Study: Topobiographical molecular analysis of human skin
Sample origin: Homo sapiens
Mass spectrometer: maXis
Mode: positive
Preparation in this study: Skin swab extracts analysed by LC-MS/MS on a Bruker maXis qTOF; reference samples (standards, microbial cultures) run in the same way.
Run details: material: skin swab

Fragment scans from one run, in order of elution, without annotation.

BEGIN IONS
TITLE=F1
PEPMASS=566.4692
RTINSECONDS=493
140.078 72
162.041 75
173.147 66
177.107 105
199.165 78
249.132 66
277.191 66
290.719 78
294.214 66
302.943 69
311.295 999
312.296 412
313.299 96
343.212 72
487.180 66
519.818 66
519.897 147
549.436 289
550.442 169
551.446 72
563.437 78
564.339 90
END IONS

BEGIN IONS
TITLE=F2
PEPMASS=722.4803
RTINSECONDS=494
115.044 56
133.085 110
159.136 62
214.156 70
283.256 96
337.105 88
344.255 70
357.768 59
366.161 59
400.242 67
491.349 64
569.356 67
598.503 99
625.489 254
626.521 212
642.513 999
643.516 415
644.523 303
647.482 220
697.451 59
702.886 72
708.463 62
END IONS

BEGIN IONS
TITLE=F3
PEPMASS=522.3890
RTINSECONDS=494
115.111 334
117.090 390
173.153 385
214.155 208
243.174 281
269.717 185
270.227 166
311.292 741
312.296 224
347.280 152
505.411 205
510.893 819
511.394 999
511.898 283
512.399 177
513.370 592
513.873 432
514.372 275
519.403 592
519.910 690
520.403 140
522.384 833
END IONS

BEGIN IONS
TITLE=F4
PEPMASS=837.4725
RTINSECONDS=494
227.199 32
317.201 27
629.462 40
630.469 29
673.461 37
714.579 44
717.511 254
718.511 98
719.511 63
733.506 32
735.524 53
736.529 160
737.531 132
738.535 67
749.412 67
751.410 29
757.020 26
832.120 30
833.595 28
834.393 27
835.028 32
837.461 999
END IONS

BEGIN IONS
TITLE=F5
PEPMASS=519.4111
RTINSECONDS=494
115.110 168
117.091 81
173.153 330
175.132 78
214.150 124
231.194 160
241.198 90
243.175 88
269.718 169
272.196 108
298.740 73
299.242 103
311.293 186
330.240 87
510.891 999
511.394 656
511.895 172
512.395 85
513.367 314
513.867 156
514.368 73
519.404 717
END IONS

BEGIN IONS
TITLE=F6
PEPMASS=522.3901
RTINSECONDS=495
115.112 202
117.090 188
173.152 558
185.136 174
214.153 165
231.194 395
233.173 383
241.202 154
243.173 158
298.738 183
301.219 165
311.293 574
510.891 932
511.391 823
511.894 320
513.370 885
513.871 576
514.370 191
519.403 999
519.905 978
520.404 160
522.383 996
END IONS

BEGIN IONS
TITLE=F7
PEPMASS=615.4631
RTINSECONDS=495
102.065 552
122.090 306
124.081 317
133.084 999
146.092 294
177.107 717
270.218 294
295.692 282
313.268 282
333.183 282
385.344 306
527.392 388
569.310 352
585.397 294
606.938 658
607.439 834
607.941 423
609.428 294
611.155 282
612.901 388
613.336 399
613.444 388
END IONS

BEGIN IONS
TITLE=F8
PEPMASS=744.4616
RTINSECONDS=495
115.111 67
173.152 139
174.154 59
175.134 57
227.198 84
231.195 212
233.176 139
269.719 68
270.217 50
283.117 50
289.231 77
298.739 60
328.763 46
406.321 51
540.411 60
629.461 302
644.539 67
647.469 999
648.476 412
649.477 124
664.448 53
733.466 56
END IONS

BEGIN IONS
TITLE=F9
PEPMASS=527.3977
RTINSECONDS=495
111.074 64
124.117 64
133.086 67
146.099 67
155.101 61
173.152 67
183.102 61
211.127 73
285.259 59
289.239 70
312.299 59
313.299 64
489.811 67
503.301 67
505.341 61
506.419 64
511.395 84
524.362 999
524.861 988
525.289 67
525.362 271
525.859 148
END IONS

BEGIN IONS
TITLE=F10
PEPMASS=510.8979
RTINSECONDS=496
115.110 285
117.090 341
173.152 999
174.158 90
175.131 233
214.152 255
231.194 379
233.173 276
241.197 137
243.172 223
269.718 404
270.219 199
289.237 220
291.219 90
298.735 258
301.214 93
327.757 109
347.279 103
405.323 161
407.297 93
508.401 93
510.891 901
END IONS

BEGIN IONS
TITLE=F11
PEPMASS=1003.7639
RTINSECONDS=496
115.111 311
117.089 170
173.153 999
174.155 105
175.129 207
231.194 823
232.202 173
233.171 154
249.201 176
289.238 472
290.238 108
311.294 108
347.278 240
348.281 120
405.327 157
837.463 114
906.672 577
907.677 228
911.622 194
912.631 170
1001.695 105
1003.757 247
END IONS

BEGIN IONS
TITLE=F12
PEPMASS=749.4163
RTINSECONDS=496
115.111 68
173.153 256
174.154 79
175.132 57
231.193 73
233.173 92
241.200 55
243.173 85
265.100 61
269.717 159
283.261 56
289.235 124
298.738 103
299.239 88
327.759 57
356.782 72
629.458 294
630.469 123
631.459 104
649.468 56
743.056 85
749.407 999
END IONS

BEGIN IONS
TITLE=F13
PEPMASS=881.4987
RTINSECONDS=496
111.043 52
170.129 48
311.288 42
465.257 42
496.478 46
562.017 58
758.608 62
761.545 184
762.544 145
780.545 75
781.555 149
782.531 60
793.427 77
802.603 46
812.417 46
843.970 58
858.838 46
876.601 56
878.430 70
879.584 52
879.641 79
881.486 999
END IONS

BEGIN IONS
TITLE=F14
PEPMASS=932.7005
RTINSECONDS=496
115.108 137
129.988 67
161.128 70
213.046 70
229.179 77
249.945 91
283.261 70
308.239 70
311.290 133
533.335 98
749.387 70
791.545 70
793.436 158
794.453 133
800.886 70
839.552 102
840.546 91
893.398 84
913.530 84
921.615 112
924.282 98
932.688 999
END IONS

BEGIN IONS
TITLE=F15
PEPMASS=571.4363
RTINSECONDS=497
102.066 33
117.088 52
124.078 38
133.087 90
144.078 34
226.194 34
252.169 33
264.283 34
273.697 34
355.796 37
437.775 33
533.693 33
534.897 34
551.103 33
551.397 31
562.909 208
563.417 158
563.929 107
564.410 46
565.393 76
565.901 55
571.429 999
END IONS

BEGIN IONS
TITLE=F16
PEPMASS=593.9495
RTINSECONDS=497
101.057 208
102.066 216
115.078 175
117.092 183
124.082 350
133.084 500
146.094 250
155.096 191
199.131 266
215.123 341
234.184 166
282.212 233
320.759 183
338.111 175
365.131 166
450.293 216
554.365 191
584.924 466
585.431 458
586.687 208
591.888 175
593.943 999
END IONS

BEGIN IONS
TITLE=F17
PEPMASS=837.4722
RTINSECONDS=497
179.087 32
193.148 29
237.013 31
239.077 34
286.224 32
330.868 39
449.323 35
511.411 31
542.414 31
612.463 35
629.451 34
710.162 32
717.516 253
718.515 105
736.527 98
737.531 70
738.704 35
749.419 52
758.592 31
833.663 31
835.611 66
837.461 999
END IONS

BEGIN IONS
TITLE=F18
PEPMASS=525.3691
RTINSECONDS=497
115.112 112
173.153 257
175.133 53
185.135 64
214.154 138
231.195 101
243.174 176
244.173 52
272.197 131
272.698 77
301.219 50
301.720 94
513.368 285
513.871 397
514.370 334
514.873 69
515.369 50
521.882 503
522.385 999
522.886 719
523.387 193
525.362 354
END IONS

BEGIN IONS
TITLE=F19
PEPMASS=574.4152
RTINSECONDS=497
102.068 79
133.085 130
155.096 142
208.141 85
254.132 79
341.333 133
355.781 79
399.824 79
428.256 103
430.258 73
437.266 88
439.783 82
463.241 82
507.359 109
562.914 273
563.413 239
563.921 124
565.396 191
568.370 79
571.431 911
571.930 999
572.432 599
END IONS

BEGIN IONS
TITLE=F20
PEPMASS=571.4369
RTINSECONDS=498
111.120 241
133.087 834
177.110 253
298.268 231
300.735 231
307.106 241
408.815 231
436.765 275
443.292 241
463.252 275
471.322 264
488.334 231
507.292 253
525.366 253
527.606 285
561.894 264
562.912 999
563.421 725
565.396 307
566.399 351
568.431 340
569.901 264
END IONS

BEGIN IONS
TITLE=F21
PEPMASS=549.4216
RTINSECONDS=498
102.067 53
124.080 57
133.085 140
177.107 117
191.108 49
192.069 47
227.125 143
270.718 49
333.195 49
341.298 109
512.388 64
521.361 72
532.378 47
538.374 60
540.858 49
540.902 428
541.407 352
541.907 219
542.408 87
543.375 62
547.399 51
549.415 999
END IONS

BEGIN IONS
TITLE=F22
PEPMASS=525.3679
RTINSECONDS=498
115.110 99
173.153 337
174.153 89
185.135 71
214.154 136
231.193 84
232.193 64
233.174 69
243.174 102
272.195 182
272.697 115
301.215 76
301.717 79
513.368 182
513.871 456
514.371 302
514.872 109
521.882 571
522.384 999
522.885 512
523.385 187
525.365 460
END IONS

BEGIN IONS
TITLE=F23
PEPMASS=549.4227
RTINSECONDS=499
102.072 39
117.093 52
133.084 179
166.095 39
177.108 50
227.127 60
228.128 58
341.302 57
341.339 51
342.304 39
417.231 58
511.399 52
512.389 51
513.423 51
540.904 369
541.400 501
541.906 146
543.384 156
543.880 60
544.384 60
547.383 55
549.417 999
END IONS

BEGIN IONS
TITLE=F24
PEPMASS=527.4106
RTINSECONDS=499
115.110 38
133.084 29
173.148 31
221.142 23
225.259 22
280.185 22
294.688 25
393.248 27
518.886 218
519.392 127
519.875 27
520.396 37
521.356 61
521.861 26
522.359 40
522.859 23
524.359 999
524.650 23
524.792 23
524.862 984
525.362 549
525.864 165
END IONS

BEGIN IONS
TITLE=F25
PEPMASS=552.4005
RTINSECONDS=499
93.074 94
133.084 153
153.127 130
177.107 110
273.105 98
274.180 114
336.260 98
524.888 106
540.901 275
541.403 228
541.899 201
542.406 118
543.387 252
543.872 208
546.898 138
549.416 535
549.915 999
550.418 484
550.460 177
550.628 102
550.891 150
552.396 586
END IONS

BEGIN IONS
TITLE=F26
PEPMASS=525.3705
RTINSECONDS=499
115.111 224
173.152 263
174.156 76
185.134 90
214.154 163
231.195 126
243.176 302
272.196 167
272.702 145
301.718 83
369.257 87
513.368 237
513.870 462
514.371 400
514.874 97
518.888 394
519.394 215
521.363 76
521.880 831
522.385 999
522.886 529
523.386 260
END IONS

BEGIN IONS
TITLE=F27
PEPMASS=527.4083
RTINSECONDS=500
102.066 60
133.085 120
289.238 52
292.222 49
317.702 50
339.285 71
384.230 58
392.742 67
395.238 49
518.889 682
519.388 272
519.890 137
520.397 72
521.360 113
521.863 163
522.373 62
523.865 52
524.358 999
524.861 984
525.364 393
525.862 135
527.401 867
END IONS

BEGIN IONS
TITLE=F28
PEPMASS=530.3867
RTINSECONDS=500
93.072 99
133.082 173
177.112 141
229.137 141
273.164 87
339.290 105
341.335 87
377.209 155
384.737 102
494.394 93
510.380 99
518.888 790
519.388 464
519.885 251
520.397 123
521.365 263
521.868 108
522.369 138
527.402 999
527.903 640
528.404 338
530.382 637
END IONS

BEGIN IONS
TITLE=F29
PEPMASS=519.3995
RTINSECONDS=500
115.111 374
117.089 316
173.153 999
174.154 104
175.132 275
176.134 71
185.133 338
214.154 452
231.194 383
232.195 110
233.173 214
243.176 164
269.716 95
270.222 79
272.194 81
289.237 179
291.215 121
347.276 120
405.326 104
429.279 111
463.366 98
510.886 73
END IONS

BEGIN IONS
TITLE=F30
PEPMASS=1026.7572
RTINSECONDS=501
115.111 81
116.074 78
231.194 137
233.196 78
255.224 85
290.146 74
309.242 78
310.285 81
357.125 74
507.959 81
615.399 78
713.355 81
886.618 78
893.463 89
1009.634 81
1010.923 93
1021.782 315
1022.782 999
1023.717 344
1023.784 562
1024.725 196
1024.781 311
END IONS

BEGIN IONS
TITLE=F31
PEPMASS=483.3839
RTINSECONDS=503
102.070 96
133.086 198
141.110 128
145.965 78
177.118 85
221.139 85
232.126 92
243.149 81
314.237 89
340.202 78
341.348 85
349.228 92
351.197 89
351.703 99
452.828 96
474.860 999
475.368 468
475.862 99
476.366 156
477.338 404
477.395 89
477.840 181
END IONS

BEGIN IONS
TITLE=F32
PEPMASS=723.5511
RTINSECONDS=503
115.073 682
117.091 650
122.088 333
193.148 412
228.190 396
233.174 555
279.726 349
283.175 365
311.296 381
337.102 444
367.265 396
389.250 539
447.289 460
541.405 349
545.377 602
548.441 444
556.403 349
642.452 365
715.533 365
716.022 428
721.316 999
721.480 492
END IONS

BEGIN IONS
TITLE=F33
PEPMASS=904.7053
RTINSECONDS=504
115.104 30
161.058 32
171.142 30
177.109 38
189.110 32
205.135 43
207.201 43
227.197 22
247.106 33
255.092 35
309.224 35
310.222 33
408.232 32
415.260 32
728.999 33
749.067 36
821.503 38
887.671 112
888.663 35
902.131 47
902.685 25
904.694 999
END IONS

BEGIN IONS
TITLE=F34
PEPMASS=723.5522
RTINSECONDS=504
97.067 247
108.082 292
116.083 281
117.091 988
156.073 258
159.134 247
175.131 449
225.041 258
233.172 999
251.181 415
284.272 281
328.748 303
349.175 269
372.239 269
389.247 561
416.302 269
505.338 539
679.462 325
711.090 258
715.035 494
715.510 281
721.315 606
END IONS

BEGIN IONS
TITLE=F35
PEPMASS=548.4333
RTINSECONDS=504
113.137 153
117.091 264
173.152 541
231.200 271
241.195 271
243.174 305
244.177 194
269.717 284
272.196 160
327.754 166
330.228 160
347.279 215
356.782 153
435.789 166
451.856 243
481.858 166
482.364 173
539.916 735
540.414 999
540.914 208
542.393 291
542.891 312
END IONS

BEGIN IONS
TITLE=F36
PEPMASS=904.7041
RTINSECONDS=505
133.084 41
141.108 37
203.109 43
253.225 37
265.280 39
283.168 39
341.346 43
401.368 39
593.395 50
625.203 50
677.263 37
767.383 37
887.658 151
888.677 60
890.090 43
893.290 41
897.134 37
901.617 37
901.682 45
902.589 43
902.661 54
904.692 999
END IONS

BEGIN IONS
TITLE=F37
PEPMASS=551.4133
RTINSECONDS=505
115.076 199
115.111 398
173.153 402
214.151 203
249.207 160
269.716 195
301.211 168
301.716 160
327.758 160
386.316 191
539.910 570
540.418 429
540.911 449
541.411 246
542.391 656
542.894 418
543.391 269
548.426 999
548.506 176
548.926 855
549.429 418
551.406 863
END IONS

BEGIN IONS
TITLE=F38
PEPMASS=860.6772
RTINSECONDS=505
158.960 416
171.136 707
177.105 416
214.162 458
227.199 770
231.197 416
241.209 458
253.301 520
265.144 416
270.228 416
271.222 416
283.168 416
311.283 645
353.219 811
363.245 437
365.141 645
709.722 479
779.803 458
843.640 999
852.081 437
854.061 520
858.651 916
END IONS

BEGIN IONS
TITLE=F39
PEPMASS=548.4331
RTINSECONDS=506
115.111 173
117.090 90
159.135 55
173.152 316
175.133 83
185.132 49
231.194 173
233.172 146
243.176 66
269.716 146
270.219 65
272.196 73
289.237 66
298.740 72
327.760 59
347.284 52
539.911 999
540.413 595
540.914 142
542.389 180
542.893 116
543.398 52
END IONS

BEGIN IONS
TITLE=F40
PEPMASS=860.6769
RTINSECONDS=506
107.088 403
133.085 822
177.113 371
227.206 645
251.182 467
272.199 403
303.206 387
309.191 451
352.925 435
397.236 387
415.317 403
431.392 419
575.969 451
635.846 451
711.553 532
713.822 419
746.690 435
843.644 758
844.640 999
845.666 435
858.567 403
858.663 870
END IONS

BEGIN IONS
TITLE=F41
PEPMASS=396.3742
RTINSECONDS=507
95.085 209
107.966 217
111.114 449
117.067 194
123.118 217
131.085 271
133.101 225
134.105 194
145.098 364
157.101 232
159.113 620
160.119 209
173.130 403
179.148 194
199.146 201
213.162 240
221.222 248
227.175 271
255.214 310
393.299 232
394.302 349
396.369 999
END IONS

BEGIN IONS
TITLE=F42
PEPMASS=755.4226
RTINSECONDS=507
115.111 56
117.090 73
163.080 60
173.151 78
174.156 80
199.166 60
199.207 58
214.159 60
231.196 78
233.178 76
271.185 76
272.191 60
289.240 76
365.134 999
365.203 60
366.142 278
367.141 71
597.941 58
746.035 91
751.568 78
752.070 109
753.080 100
END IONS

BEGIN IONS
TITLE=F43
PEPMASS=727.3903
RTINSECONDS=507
115.075 52
175.130 76
205.915 56
233.177 111
234.172 66
262.192 52
271.200 54
273.192 50
294.210 60
301.736 54
302.198 60
311.292 119
337.105 999
338.104 273
366.127 68
399.093 56
401.245 50
413.265 52
416.338 52
505.331 56
725.020 68
725.503 80
END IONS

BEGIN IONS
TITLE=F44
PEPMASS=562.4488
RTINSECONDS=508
173.153 79
226.209 49
231.194 92
233.175 66
251.163 55
291.210 51
342.221 49
348.187 64
452.113 53
536.986 62
539.916 64
542.394 49
550.878 87
551.378 98
553.925 187
554.930 117
558.881 136
559.392 251
559.877 155
560.393 104
560.857 55
562.441 999
END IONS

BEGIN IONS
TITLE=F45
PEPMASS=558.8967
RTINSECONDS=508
117.087 111
173.154 119
249.207 107
280.184 107
338.221 99
348.168 107
373.102 99
464.361 107
519.305 99
539.919 210
540.415 193
540.447 107
550.379 378
550.879 243
551.379 238
553.927 382
554.421 169
554.870 107
555.394 115
555.948 99
557.368 156
558.891 999
END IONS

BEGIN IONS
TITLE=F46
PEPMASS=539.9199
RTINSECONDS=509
115.111 415
117.090 229
173.153 884
174.155 108
175.131 171
214.154 453
231.193 483
232.198 86
233.174 189
241.199 212
243.174 161
269.717 488
270.219 179
272.196 159
289.238 158
298.739 279
301.218 108
327.756 151
347.275 116
356.776 115
405.319 131
539.912 999
END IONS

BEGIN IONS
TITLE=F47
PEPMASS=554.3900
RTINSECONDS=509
115.111 89
117.089 68
173.153 180
174.157 44
185.132 54
214.153 127
231.194 121
243.175 100
272.195 98
272.698 71
301.217 68
301.716 37
330.239 38
542.390 213
542.891 242
543.393 151
543.892 55
550.903 788
551.404 999
551.907 759
552.408 241
554.383 492
END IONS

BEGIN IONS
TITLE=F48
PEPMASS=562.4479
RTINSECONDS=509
135.104 48
173.151 65
214.153 51
280.188 57
328.867 53
347.273 49
348.281 49
521.423 51
540.914 57
550.373 86
550.878 101
551.387 78
553.803 67
553.927 169
554.371 49
554.437 152
554.939 80
558.890 118
559.390 175
559.884 272
560.371 105
562.442 999
END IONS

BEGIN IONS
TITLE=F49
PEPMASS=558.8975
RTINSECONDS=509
75.988 207
115.113 355
141.115 163
173.150 444
174.161 163
183.081 163
213.083 163
231.189 303
265.169 163
309.199 170
327.758 185
337.094 170
338.225 296
365.153 192
539.904 303
550.378 999
550.881 400
553.929 444
554.440 341
554.908 200
555.381 318
556.418 207
END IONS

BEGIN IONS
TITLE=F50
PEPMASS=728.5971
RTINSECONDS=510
117.090 69
133.089 36
146.106 30
175.131 34
177.111 45
215.152 28
274.167 33
283.257 45
285.269 32
337.108 53
341.343 66
353.215 34
365.138 32
385.370 39
447.286 32
553.382 38
582.404 30
711.562 202
712.559 104
713.559 46
726.000 44
728.587 999
END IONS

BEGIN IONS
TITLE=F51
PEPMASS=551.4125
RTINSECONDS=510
115.111 101
117.090 69
173.153 208
174.156 44
214.154 70
231.194 86
243.176 84
269.719 79
272.195 70
298.739 65
301.216 60
539.912 466
540.414 540
540.915 224
541.416 59
542.390 310
542.891 190
543.393 80
548.426 458
548.927 617
549.428 279
551.405 999
END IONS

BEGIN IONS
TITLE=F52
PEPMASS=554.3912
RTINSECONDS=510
115.111 83
173.153 162
174.157 44
185.131 59
214.154 110
231.193 50
243.174 123
244.172 30
272.196 109
272.696 96
301.218 89
330.236 59
330.742 34
371.234 42
542.389 188
542.890 266
543.392 165
550.902 628
551.405 999
551.906 667
552.406 226
554.384 433
END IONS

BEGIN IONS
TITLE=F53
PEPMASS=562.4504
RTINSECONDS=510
115.111 500
173.153 999
231.194 233
251.122 208
251.183 266
252.182 216
347.270 283
370.805 208
399.808 216
539.901 250
540.409 300
540.919 300
542.386 283
550.881 233
553.926 674
554.432 691
554.933 624
558.894 949
559.391 633
559.891 633
560.357 308
560.390 308
END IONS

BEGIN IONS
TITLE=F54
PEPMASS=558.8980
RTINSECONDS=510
113.059 97
115.111 257
117.090 105
173.150 210
191.016 136
203.092 89
225.041 109
231.193 148
272.199 97
280.171 93
312.748 93
399.816 109
443.318 89
539.914 93
550.373 579
550.446 120
550.884 369
551.880 124
553.924 175
554.432 128
555.385 132
558.891 999
END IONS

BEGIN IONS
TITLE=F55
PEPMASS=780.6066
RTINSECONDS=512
117.087 761
159.138 571
173.153 999
175.129 952
186.109 333
221.059 412
233.173 888
288.296 381
337.110 492
347.252 428
365.143 460
397.720 365
422.008 365
509.026 460
572.338 333
593.443 333
658.525 444
663.437 476
749.447 349
777.063 460
777.196 365
777.569 412
END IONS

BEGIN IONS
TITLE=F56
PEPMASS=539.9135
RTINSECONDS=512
115.110 445
116.112 119
117.090 222
173.152 970
174.154 93
175.131 213
185.134 92
214.155 208
231.193 377
233.174 194
243.175 78
269.717 271
270.216 78
272.195 127
289.237 119
298.738 244
299.249 88
327.757 119
347.277 101
405.319 104
463.357 78
539.913 999
END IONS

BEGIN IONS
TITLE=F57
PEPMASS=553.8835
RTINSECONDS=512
115.111 71
173.152 183
174.157 39
185.132 72
214.153 81
231.193 54
243.174 89
272.195 103
272.698 39
301.216 46
301.715 49
330.237 31
359.760 36
387.270 54
429.285 36
542.389 205
542.891 176
543.392 113
550.904 801
551.405 999
551.904 469
553.884 723
END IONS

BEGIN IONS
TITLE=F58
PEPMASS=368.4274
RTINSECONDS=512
147.117 90
200.981 62
301.101 68
365.138 59
366.137 445
368.425 999
END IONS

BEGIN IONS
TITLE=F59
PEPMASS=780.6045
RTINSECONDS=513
107.966 293
115.112 999
117.089 733
118.097 320
158.127 306
171.131 333
173.179 306
175.131 320
176.130 306
184.070 320
201.114 280
215.130 453
231.195 280
282.252 280
369.252 440
393.284 306
483.347 320
535.348 320
760.619 306
772.089 813
777.502 600
778.473 386
END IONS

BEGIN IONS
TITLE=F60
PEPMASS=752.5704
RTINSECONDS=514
117.090 199
173.152 121
175.132 150
179.113 85
186.117 88
212.168 88
226.951 85
231.197 85
233.172 137
266.872 85
309.284 85
337.104 117
365.130 297
366.785 82
367.269 78
383.267 91
474.359 91
744.055 82
744.560 82
747.652 104
750.518 88
752.562 999
END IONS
